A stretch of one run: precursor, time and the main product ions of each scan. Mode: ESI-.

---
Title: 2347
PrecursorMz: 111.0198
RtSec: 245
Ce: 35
mz: [55.9885, 59.9764, 99.9136, 111.0197]
ab: [1.00, 0.87, 0.88, 0.97]

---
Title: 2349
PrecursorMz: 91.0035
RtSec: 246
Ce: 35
mz: [50.3930, 54.6112, 60.1154, 70.6361, 80.7617, 82.2264]
ab: [0.82, 0.90, 1.00, 0.80, 0.91, 0.97]

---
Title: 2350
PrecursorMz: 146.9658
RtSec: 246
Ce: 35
mz: [61.9881]
ab: [1.00]

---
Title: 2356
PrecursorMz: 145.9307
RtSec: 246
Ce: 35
mz: [61.9879, 70.0441, 116.0887, 141.1246]
ab: [1.00, 0.33, 0.42, 0.33]

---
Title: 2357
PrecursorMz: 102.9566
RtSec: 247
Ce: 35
mz: [50.7666, 50.9337, 51.3983, 51.4932, 53.0387, 53.4505, 53.4787, 60.8627, 66.4802, 69.6249, 80.2674, 88.7111, 94.2068, 95.4813]
ab: [0.78, 0.82, 0.75, 0.79, 0.88, 0.79, 0.84, 0.93, 0.78, 0.87, 0.93, 0.82, 0.85, 1.00]

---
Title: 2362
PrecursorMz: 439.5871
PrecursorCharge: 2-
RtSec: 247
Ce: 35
mz: [78.9587, 111.0196, 128.0351, 145.9304, 146.0453, 158.9249, 160.0610, 235.9257, 272.9557, 289.1032, 290.1064, 317.0489, 323.0290, 402.9932, 403.9962, 439.5861, 474.1722, 475.1753]
ab: [1.00, 0.24, 0.44, 0.17, 0.13, 0.30, 0.11, 0.16, 0.17, 0.12, 0.10, 0.11, 0.14, 0.36, 0.16, 0.12, 0.11, 0.12]

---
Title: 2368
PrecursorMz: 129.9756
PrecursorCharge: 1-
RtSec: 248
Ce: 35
mz: [61.9880]
ab: [1.00]

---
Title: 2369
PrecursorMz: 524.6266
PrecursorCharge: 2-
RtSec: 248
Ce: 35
mz: [78.9587, 96.9692, 111.0195, 128.0348, 158.9250, 171.0766, 189.0879, 272.9570, 300.1198, 305.0179, 323.0287, 384.9833, 402.9943, 461.1884, 515.6204, 516.1207, 524.6262, 646.2583]
ab: [0.48, 0.10, 0.20, 0.23, 0.33, 0.08, 0.49, 0.20, 0.20, 0.13, 0.08, 0.15, 0.51, 0.08, 0.13, 0.09, 1.00, 0.11]

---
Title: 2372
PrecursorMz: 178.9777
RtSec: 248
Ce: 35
mz: [53.2908, 53.3733, 54.8698, 59.6167, 68.6192, 74.4691, 84.5820, 90.9978, 113.3278, 118.8425, 127.4594, 127.4857, 130.2698, 132.6600, 134.9876]
ab: [0.14, 0.14, 0.14, 0.15, 0.16, 0.15, 0.14, 1.00, 0.13, 0.16, 0.13, 0.13, 0.12, 0.14, 1.00]

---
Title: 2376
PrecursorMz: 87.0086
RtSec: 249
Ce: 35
mz: [80.4408]
ab: [1.00]

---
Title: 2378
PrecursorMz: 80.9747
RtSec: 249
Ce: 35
mz: [56.7556, 57.6424, 58.3338, 59.8847, 60.8655, 67.2609, 70.2007, 74.7848]
ab: [0.86, 0.86, 0.87, 0.89, 0.98, 0.87, 0.85, 1.00]

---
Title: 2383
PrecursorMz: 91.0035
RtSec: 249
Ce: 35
mz: [63.3160, 71.5848, 75.5664]
ab: [0.99, 1.00, 0.99]

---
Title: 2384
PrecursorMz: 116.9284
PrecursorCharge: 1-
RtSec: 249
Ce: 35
mz: [73.0292, 99.9255, 116.9282]
ab: [0.16, 1.00, 0.69]

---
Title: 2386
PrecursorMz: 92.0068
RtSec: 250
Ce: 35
mz: [59.8115, 62.0042, 68.6025, 72.6794, 80.0108]
ab: [0.77, 0.85, 0.88, 0.79, 1.00]

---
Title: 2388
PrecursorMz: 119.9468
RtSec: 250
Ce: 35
mz: [60.0783, 61.9881, 97.1035, 113.8721]
ab: [0.09, 1.00, 0.08, 0.09]

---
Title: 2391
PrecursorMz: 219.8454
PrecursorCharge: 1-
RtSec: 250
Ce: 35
mz: [53.1682, 60.8621, 63.1649, 67.2609, 105.4037, 129.8672]
ab: [0.91, 0.77, 0.84, 0.96, 0.76, 1.00]

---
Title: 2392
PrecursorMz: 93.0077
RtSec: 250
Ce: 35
mz: [54.1047, 79.4542]
ab: [0.85, 1.00]

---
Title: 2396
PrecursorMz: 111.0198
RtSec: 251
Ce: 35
mz: [68.0002, 91.0362, 107.1156, 108.0617, 111.0196]
ab: [0.62, 0.50, 0.53, 0.64, 1.00]

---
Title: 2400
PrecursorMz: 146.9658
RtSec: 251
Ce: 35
mz: [61.9881]
ab: [1.00]

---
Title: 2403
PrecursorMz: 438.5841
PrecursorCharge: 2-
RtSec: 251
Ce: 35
mz: [78.9587, 96.9693, 102.0555, 111.0196, 128.0350, 158.9250, 160.0609, 173.5545, 272.9574, 289.1038, 305.0183, 323.0281, 345.1303, 384.9831, 402.9944, 403.9981, 438.5838, 474.1717]
ab: [1.00, 0.20, 0.08, 0.23, 0.57, 0.55, 0.22, 0.09, 0.15, 0.15, 0.10, 0.25, 0.12, 0.18, 0.64, 0.09, 0.42, 0.16]

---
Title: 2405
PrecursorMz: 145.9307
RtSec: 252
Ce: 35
mz: [52.9562, 61.9879, 101.9331, 105.3630, 124.7917]
ab: [0.27, 1.00, 0.26, 0.23, 0.23]

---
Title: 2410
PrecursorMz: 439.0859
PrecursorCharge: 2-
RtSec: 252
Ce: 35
mz: [78.9587, 96.9693, 102.0557, 111.0194, 128.0349, 158.9250, 160.0614, 176.9356, 272.9571, 289.1040, 305.0173, 323.0274, 345.1306, 384.9833, 402.9947, 403.9978, 439.0848, 474.1729]
ab: [1.00, 0.21, 0.09, 0.19, 0.58, 0.40, 0.21, 0.10, 0.20, 0.22, 0.12, 0.27, 0.12, 0.14, 0.59, 0.10, 0.25, 0.10]

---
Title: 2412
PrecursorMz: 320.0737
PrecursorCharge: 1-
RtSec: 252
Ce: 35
mz: [51.1628, 57.3190, 61.9881, 74.1636, 108.6004, 244.7077, 248.9615, 285.2229]
ab: [0.11, 0.11, 1.00, 0.12, 0.12, 0.10, 0.12, 0.11]

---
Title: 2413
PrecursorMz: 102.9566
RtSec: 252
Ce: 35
mz: [50.8272, 51.5136, 55.5018, 69.6404, 72.9822, 100.7192]
ab: [0.91, 0.94, 0.96, 1.00, 0.95, 0.90]

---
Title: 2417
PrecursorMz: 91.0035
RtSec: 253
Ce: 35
mz: [54.1320, 56.7118, 60.9468, 61.7076, 79.5616]
ab: [0.85, 0.79, 0.94, 0.93, 1.00]

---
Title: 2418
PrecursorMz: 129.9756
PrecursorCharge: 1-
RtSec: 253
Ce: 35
mz: [61.9880]
ab: [1.00]

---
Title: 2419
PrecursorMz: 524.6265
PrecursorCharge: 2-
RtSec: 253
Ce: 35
mz: [78.9587, 96.9691, 111.0195, 128.0349, 158.9253, 171.0774, 173.5551, 176.9354, 189.0877, 272.9570, 300.1198, 323.0298, 384.9845, 402.9943, 461.1863, 515.6196, 524.6250, 646.2565]
ab: [0.61, 0.19, 0.21, 0.19, 0.42, 0.11, 0.15, 0.13, 0.81, 0.20, 0.28, 0.13, 0.20, 0.64, 0.10, 0.16, 1.00, 0.18]

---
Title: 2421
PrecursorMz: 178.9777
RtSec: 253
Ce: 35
mz: [54.9111, 54.9691, 83.9210, 90.9978, 134.9875, 144.9212, 150.9534, 178.9774]
ab: [0.13, 0.14, 0.14, 0.72, 1.00, 0.14, 0.14, 0.21]

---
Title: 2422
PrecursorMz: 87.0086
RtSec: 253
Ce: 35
mz: [50.5107, 51.0363, 51.5679, 53.5953, 55.7341, 65.1077, 85.2281]
ab: [0.99, 0.80, 0.91, 0.85, 0.93, 0.98, 1.00]

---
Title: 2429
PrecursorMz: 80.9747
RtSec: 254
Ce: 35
mz: [51.0927, 58.1056, 58.2729, 58.3412, 59.7956, 61.6026, 62.5943, 70.6259]
ab: [0.95, 0.91, 0.98, 1.00, 0.88, 0.82, 0.82, 0.84]

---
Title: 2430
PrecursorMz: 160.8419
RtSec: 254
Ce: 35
mz: [56.5108, 58.4593, 64.2286, 100.5757, 102.9248, 104.6084, 104.9858, 160.8414]
ab: [0.34, 0.31, 0.34, 0.36, 0.40, 0.33, 0.60, 1.00]

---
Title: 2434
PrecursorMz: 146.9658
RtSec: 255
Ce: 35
mz: [61.9881]
ab: [1.00]

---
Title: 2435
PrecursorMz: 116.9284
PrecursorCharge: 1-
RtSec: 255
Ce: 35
mz: [73.0292, 99.9255, 116.9281]
ab: [0.17, 1.00, 0.76]

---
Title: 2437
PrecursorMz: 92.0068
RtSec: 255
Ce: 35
mz: [50.5074, 51.4276, 55.6240, 59.1245, 83.4313, 86.7379]
ab: [0.74, 0.72, 0.67, 0.78, 1.00, 0.79]

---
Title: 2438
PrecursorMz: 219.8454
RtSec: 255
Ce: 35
mz: [56.0132, 158.7997, 163.9085, 219.8449]
ab: [0.83, 0.91, 0.92, 1.00]

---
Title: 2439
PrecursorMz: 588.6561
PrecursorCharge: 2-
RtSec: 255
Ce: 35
mz: [78.9587, 96.9691, 111.0193, 128.0346, 158.9251, 173.5233, 173.5327, 176.9354, 272.9568, 305.0180, 323.0282, 384.9837, 402.9945, 428.1775, 446.1891, 588.6553, 774.3152, 775.3197]
ab: [0.47, 0.06, 0.10, 0.05, 0.26, 0.04, 0.05, 0.05, 0.13, 0.07, 0.07, 0.11, 0.31, 0.13, 0.04, 1.00, 0.11, 0.05]

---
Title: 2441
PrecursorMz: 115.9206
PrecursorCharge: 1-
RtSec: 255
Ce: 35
mz: [66.7475, 74.2322, 76.5782, 89.0302, 90.6628, 91.3313, 99.9254, 107.3210, 115.9203]
ab: [0.72, 0.69, 0.73, 0.75, 0.70, 0.70, 1.00, 0.61, 0.97]

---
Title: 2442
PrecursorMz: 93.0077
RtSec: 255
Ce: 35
mz: [73.0188, 88.9491]
ab: [0.95, 1.00]

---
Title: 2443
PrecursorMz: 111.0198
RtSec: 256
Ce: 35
mz: [51.7084, 56.8004, 65.6771, 70.3836, 72.4901, 80.3427, 95.6839, 107.7233]
ab: [1.00, 0.89, 0.78, 0.78, 0.87, 0.76, 0.80, 0.79]

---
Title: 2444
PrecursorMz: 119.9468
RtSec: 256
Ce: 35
mz: [55.0702, 61.9880, 70.9623, 72.9601, 82.9759]
ab: [0.07, 1.00, 0.07, 0.08, 0.07]

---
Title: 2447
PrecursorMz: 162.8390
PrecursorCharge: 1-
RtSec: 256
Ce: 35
mz: [50.7646, 61.9879, 73.2185, 81.6054, 106.1311, 162.8387]
ab: [0.39, 0.53, 0.35, 0.43, 0.35, 1.00]

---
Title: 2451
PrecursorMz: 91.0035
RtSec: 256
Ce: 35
mz: [52.9715, 54.6925, 59.1715, 66.6618, 83.5708, 88.0277]
ab: [0.83, 0.89, 0.83, 0.85, 1.00, 0.91]

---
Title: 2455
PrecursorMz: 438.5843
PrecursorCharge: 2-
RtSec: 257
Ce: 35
mz: [78.9587, 96.9691, 102.0555, 111.0194, 128.0350, 158.9250, 160.0610, 173.5545, 272.9565, 289.1035, 305.0183, 323.0281, 345.1299, 384.9848, 402.9943, 438.5840, 474.1721, 475.1797]
ab: [1.00, 0.18, 0.07, 0.17, 0.55, 0.43, 0.16, 0.11, 0.16, 0.17, 0.09, 0.24, 0.16, 0.17, 0.70, 0.42, 0.17, 0.07]

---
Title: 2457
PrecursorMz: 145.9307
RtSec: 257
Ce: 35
mz: [52.0463, 58.9426, 61.9879, 77.9618, 101.9329, 116.0783]
ab: [0.29, 0.35, 1.00, 0.38, 0.40, 0.31]

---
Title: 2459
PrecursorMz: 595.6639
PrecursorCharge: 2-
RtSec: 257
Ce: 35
mz: [78.9587, 88.0401, 96.9693, 111.0196, 127.0510, 158.9250, 176.9356, 272.9568, 305.0177, 323.0281, 384.9840, 402.9946, 442.1940, 586.6580, 595.6631, 603.2626, 788.3313, 789.3337]
ab: [0.41, 0.03, 0.08, 0.11, 0.03, 0.24, 0.04, 0.15, 0.07, 0.09, 0.14, 0.26, 0.10, 0.05, 1.00, 0.13, 0.08, 0.03]

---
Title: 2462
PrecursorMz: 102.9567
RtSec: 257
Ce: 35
mz: [51.7879, 56.3078, 59.1597, 65.1240, 74.3299, 80.7959, 82.7089]
ab: [0.83, 0.80, 0.93, 0.92, 1.00, 0.89, 0.99]

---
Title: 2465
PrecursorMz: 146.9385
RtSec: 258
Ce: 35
mz: [61.9881]
ab: [1.00]

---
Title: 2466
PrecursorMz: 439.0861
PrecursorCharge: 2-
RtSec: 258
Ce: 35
mz: [78.9587, 96.9692, 111.0195, 128.0349, 146.0452, 150.0102, 158.9252, 160.0608, 176.9356, 272.9567, 289.1037, 305.0178, 323.0282, 345.1304, 384.9846, 402.9942, 403.9974, 439.0849]
ab: [1.00, 0.21, 0.20, 0.53, 0.08, 0.08, 0.52, 0.14, 0.09, 0.19, 0.18, 0.12, 0.28, 0.16, 0.20, 0.47, 0.14, 0.16]

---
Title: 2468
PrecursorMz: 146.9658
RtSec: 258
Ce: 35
mz: [61.9881]
ab: [1.00]

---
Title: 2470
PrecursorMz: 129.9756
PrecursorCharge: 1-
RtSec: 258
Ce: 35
mz: [61.9880]
ab: [1.00]

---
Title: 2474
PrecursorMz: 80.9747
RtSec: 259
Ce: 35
mz: [59.7049, 61.5526, 61.9884, 71.6760, 73.3636, 74.0082, 74.5511]
ab: [0.99, 0.96, 1.00, 0.90, 0.96, 0.96, 0.85]

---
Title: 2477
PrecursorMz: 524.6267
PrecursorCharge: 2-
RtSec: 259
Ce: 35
mz: [78.9588, 96.9691, 111.0194, 128.0348, 158.9250, 189.0879, 272.9572, 277.6941, 300.1198, 305.0181, 323.0295, 384.9833, 402.9944, 450.2927, 515.6208, 524.6256, 646.2568, 647.1091]
ab: [0.35, 0.09, 0.14, 0.25, 0.43, 0.45, 0.18, 0.09, 0.17, 0.12, 0.12, 0.24, 0.47, 0.09, 0.12, 1.00, 0.19, 0.09]

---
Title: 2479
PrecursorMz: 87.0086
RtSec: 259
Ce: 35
mz: [52.8994, 53.4805, 62.9933, 63.8302, 82.1293]
ab: [0.92, 0.89, 0.96, 1.00, 0.97]

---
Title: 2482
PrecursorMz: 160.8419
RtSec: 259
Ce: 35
mz: [59.0135, 100.1295, 104.9857, 132.9807, 133.9158, 160.8419]
ab: [1.00, 0.37, 0.38, 0.43, 0.52, 1.00]

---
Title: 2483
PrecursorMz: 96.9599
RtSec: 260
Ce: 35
mz: [55.8790, 59.1563, 59.7866, 68.4780, 78.9587, 79.9571, 80.5917, 96.9598]
ab: [0.06, 0.06, 0.05, 0.06, 0.73, 0.50, 0.06, 1.00]

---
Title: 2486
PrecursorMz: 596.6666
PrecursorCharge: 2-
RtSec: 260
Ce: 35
mz: [78.9587, 96.9693, 111.0197, 158.9250, 176.9356, 272.9568, 305.0176, 323.0284, 384.9839, 402.9945, 403.9977, 442.1942, 443.1998, 587.1603, 596.6658, 603.2634, 604.2662, 789.3337]
ab: [0.92, 0.16, 0.22, 0.51, 0.09, 0.28, 0.12, 0.14, 0.26, 0.49, 0.15, 0.13, 0.09, 0.08, 1.00, 0.14, 0.13, 0.12]

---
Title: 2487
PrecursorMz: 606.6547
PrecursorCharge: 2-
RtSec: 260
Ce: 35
mz: [78.9587, 96.9690, 111.0196, 158.9250, 272.9573, 305.0176, 312.9490, 323.0287, 353.1436, 384.9839, 402.9944, 403.9974, 424.9767, 606.6537, 625.2444, 788.3311, 810.3146, 811.3156]
ab: [0.55, 0.08, 0.15, 0.25, 0.17, 0.07, 0.05, 0.08, 0.05, 0.14, 0.41, 0.05, 0.14, 1.00, 0.14, 0.05, 0.18, 0.06]

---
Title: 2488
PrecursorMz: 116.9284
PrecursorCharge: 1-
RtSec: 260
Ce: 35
mz: [73.0290, 99.9255, 116.9281]
ab: [0.11, 1.00, 0.84]

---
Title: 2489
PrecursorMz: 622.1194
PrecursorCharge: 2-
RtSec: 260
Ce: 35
mz: [78.9587, 111.0196, 158.9249, 323.0282, 344.8874, 382.0939, 384.9849, 402.9947, 413.9064, 456.9143, 564.5873, 565.0882, 571.0912, 571.5920, 578.1298, 600.1232, 600.6225, 622.1202]
ab: [0.67, 0.62, 0.47, 0.21, 0.18, 0.18, 0.23, 0.99, 0.24, 0.71, 0.54, 0.24, 0.37, 0.22, 0.18, 1.00, 0.49, 0.53]

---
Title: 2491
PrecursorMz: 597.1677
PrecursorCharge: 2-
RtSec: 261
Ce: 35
mz: [78.9587, 96.9692, 111.0196, 158.9250, 272.9567, 305.0176, 323.0282, 384.9840, 402.9951, 403.9981, 404.9981, 442.1938, 443.1971, 587.6616, 597.1673, 603.2643, 604.2663, 790.3374]
ab: [1.00, 0.15, 0.19, 0.64, 0.32, 0.14, 0.13, 0.20, 0.42, 0.17, 0.15, 0.13, 0.11, 0.16, 0.73, 0.10, 0.14, 0.14]

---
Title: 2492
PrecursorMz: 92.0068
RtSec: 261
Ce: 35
mz: [51.1349, 65.4708, 75.6570]
ab: [0.89, 1.00, 0.83]

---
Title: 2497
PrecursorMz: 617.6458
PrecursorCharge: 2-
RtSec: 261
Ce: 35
mz: [50.4269, 65.4028, 67.7487, 72.7299, 75.5170, 78.9587, 84.8463, 96.2050, 96.9690, 165.7720, 173.5545, 312.9487, 402.9942, 424.9763, 535.2391, 566.0690, 617.6446, 1035.7642]
ab: [0.13, 0.10, 0.10, 0.11, 0.12, 0.51, 0.11, 0.11, 0.16, 0.11, 0.37, 0.16, 0.19, 0.26, 0.10, 0.13, 1.00, 0.12]

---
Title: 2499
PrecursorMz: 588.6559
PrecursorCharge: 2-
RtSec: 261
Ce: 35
mz: [52.3797, 53.5359, 76.5796, 78.9585, 96.9689, 99.2200, 111.0193, 145.4327, 158.9247, 272.9573, 297.9746, 323.0319, 384.9846, 402.9948, 428.1784, 588.6552, 636.5434, 774.3154]
ab: [0.09, 0.09, 0.08, 0.35, 0.08, 0.08, 0.12, 0.08, 0.26, 0.22, 0.08, 0.10, 0.13, 0.47, 0.13, 1.00, 0.12, 0.12]

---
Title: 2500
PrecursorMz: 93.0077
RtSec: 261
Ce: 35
mz: [52.0080, 53.8259, 58.8612, 80.0154]
ab: [0.84, 0.89, 0.90, 1.00]

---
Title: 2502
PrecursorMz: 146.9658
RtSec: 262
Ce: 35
mz: [61.9880]
ab: [1.00]

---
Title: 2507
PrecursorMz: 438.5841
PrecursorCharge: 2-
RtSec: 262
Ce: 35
mz: [78.9587, 96.9691, 111.0195, 128.0349, 158.9252, 160.0609, 173.5334, 173.5574, 176.9354, 272.9566, 289.1037, 323.0287, 345.1307, 384.9846, 399.9559, 402.9947, 438.5838, 474.1728]
ab: [1.00, 0.26, 0.27, 0.66, 0.54, 0.16, 0.09, 0.26, 0.09, 0.17, 0.22, 0.23, 0.15, 0.16, 0.08, 0.75, 0.38, 0.20]

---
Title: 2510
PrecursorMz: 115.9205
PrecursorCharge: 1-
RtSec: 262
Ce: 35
mz: [55.8097, 63.8867, 85.6701, 99.9254, 115.9198]
ab: [0.47, 0.49, 0.49, 1.00, 0.60]

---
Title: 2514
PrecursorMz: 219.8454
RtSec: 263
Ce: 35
mz: [54.3473, 57.5187, 81.7315, 84.3348, 91.5612, 95.8232, 99.9452, 112.9410, 116.2437, 118.4232, 161.6637, 167.6963, 176.8696, 204.6214]
ab: [0.83, 0.81, 0.91, 0.82, 0.95, 0.76, 0.91, 0.79, 0.85, 1.00, 0.90, 0.87, 0.87, 0.95]

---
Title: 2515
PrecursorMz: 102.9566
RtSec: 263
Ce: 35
mz: [54.2675, 58.6382, 63.5698, 65.4473, 70.6812, 70.8256, 74.4606, 76.6430, 97.9283]
ab: [0.84, 0.80, 0.92, 1.00, 0.95, 0.98, 0.90, 0.85, 0.82]

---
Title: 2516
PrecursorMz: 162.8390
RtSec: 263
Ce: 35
mz: [53.0084, 53.0822, 61.9879, 62.0260, 62.0278, 80.0173, 82.1158, 118.9921, 129.8938, 150.8169, 162.8387]
ab: [0.47, 0.47, 0.74, 0.54, 0.50, 0.54, 0.49, 0.59, 0.47, 0.50, 1.00]

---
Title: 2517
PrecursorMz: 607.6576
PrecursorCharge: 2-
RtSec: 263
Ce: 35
mz: [78.9587, 89.1065, 96.9693, 100.4550, 111.0198, 142.5814, 148.7332, 150.0000, 158.9247, 166.1119, 173.5427, 235.8114, 358.0460, 384.9850, 402.9954, 607.6559, 625.2507, 811.3152]
ab: [1.00, 0.20, 0.17, 0.18, 0.18, 0.17, 0.17, 0.18, 0.40, 0.17, 0.28, 0.17, 0.28, 0.34, 0.71, 0.72, 0.17, 0.23]

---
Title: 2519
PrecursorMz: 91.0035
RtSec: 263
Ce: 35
mz: [55.4457, 68.5981]
ab: [0.92, 1.00]

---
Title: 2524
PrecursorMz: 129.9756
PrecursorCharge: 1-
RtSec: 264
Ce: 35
mz: [61.9881]
ab: [1.00]

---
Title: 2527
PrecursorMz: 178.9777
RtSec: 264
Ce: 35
mz: [78.9744, 90.9979, 134.9876]
ab: [0.16, 0.96, 1.00]

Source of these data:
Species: Vibrio cholerae
MS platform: Thermo Fusion Orbitrap
Strain: N16961 background
Method: rp neg
Material: bacterial cells
Sample: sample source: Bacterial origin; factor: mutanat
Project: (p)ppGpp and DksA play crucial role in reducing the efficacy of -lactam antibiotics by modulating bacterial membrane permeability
